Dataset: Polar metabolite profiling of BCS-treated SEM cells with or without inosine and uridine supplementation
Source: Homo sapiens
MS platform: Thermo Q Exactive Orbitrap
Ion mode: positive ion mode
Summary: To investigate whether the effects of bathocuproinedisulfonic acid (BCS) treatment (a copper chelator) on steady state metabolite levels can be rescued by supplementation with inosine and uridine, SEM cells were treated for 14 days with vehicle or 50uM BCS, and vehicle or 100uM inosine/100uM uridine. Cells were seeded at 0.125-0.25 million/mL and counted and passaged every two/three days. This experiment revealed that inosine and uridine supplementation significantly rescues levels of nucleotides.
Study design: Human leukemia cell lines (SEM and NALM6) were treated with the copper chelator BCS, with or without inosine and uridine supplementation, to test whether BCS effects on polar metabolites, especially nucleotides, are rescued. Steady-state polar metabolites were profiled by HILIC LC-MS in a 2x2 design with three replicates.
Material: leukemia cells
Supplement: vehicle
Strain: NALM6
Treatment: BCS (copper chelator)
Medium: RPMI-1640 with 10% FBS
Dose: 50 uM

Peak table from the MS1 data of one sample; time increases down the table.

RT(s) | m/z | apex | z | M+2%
628 | 165.131 | 1.9e5 | - | -
628 | 194.085 | 1.7e5 | - | -
628 | 283.018 | 1.6e5 | - | -
628 | 202.035 | 9.7e4 | - | -
628 | 161.165 | 7.9e4 | - | -
628 | 207.005 | 7.2e4 | - | -
628 | 172.097 | 6.6e4 | - | -
628 | 308.063 | 6.1e4 | - | -
629 | 356.082 | 9.8e4 | - | -
629 | 463.071 | 8.5e4 | - | -
629 | 148.080 | 6.9e4 | - | -
629 | 744.082 | 6.0e4 | - | -
631 | 243.073 | 1.9e5 | - | -
631 | 205.082 | 9.3e4 | - | -
631 | 138.066 | 9.2e4 | - | -
631 | 152.034 | 8.6e4 | - | -
631 | 110.035 | 6.5e4 | - | -
631 | 614.482 | 5.2e4 | - | -
632 | 458.116 | 2.2e5 | - | -
632 | 488.091 | 1.1e5 | - | -
632 | 260.196 | 9.6e4 | - | -
632 | 392.047 | 7.0e4 | - | -
632 | 752.513 | 7.0e4 | - | -
632 | 294.115 | 7.0e4 | - | -
632 | 570.457 | 6.9e4 | - | -
633 | 365.069 | 7.2e5 | - | -
633 | 307.065 | 4.1e5 | - | -
633 | 548.059 | 2.2e5 | - | -
633 | 305.097 | 1.6e5 | - | -
633 | 258.072 | 1.0e5 | - | -
633 | 449.337 | 9.6e4 | - | -
633 | 222.112 | 7.4e4 | - | -
633 | 746.604 | 6.6e4 | - | -
634 | 360.113 | 6.6e5 | 1 | -
634 | 492.062 | 3.8e5 | 1 | -
634 | 381.042 | 1.8e5 | - | -
634 | 518.257 | 9.2e4 | - | -
634 | 502.243 | 7.5e4 | - | -
634 | 184.082 | 7.4e4 | - | -
634 | 128.107 | 7.1e4 | - | -
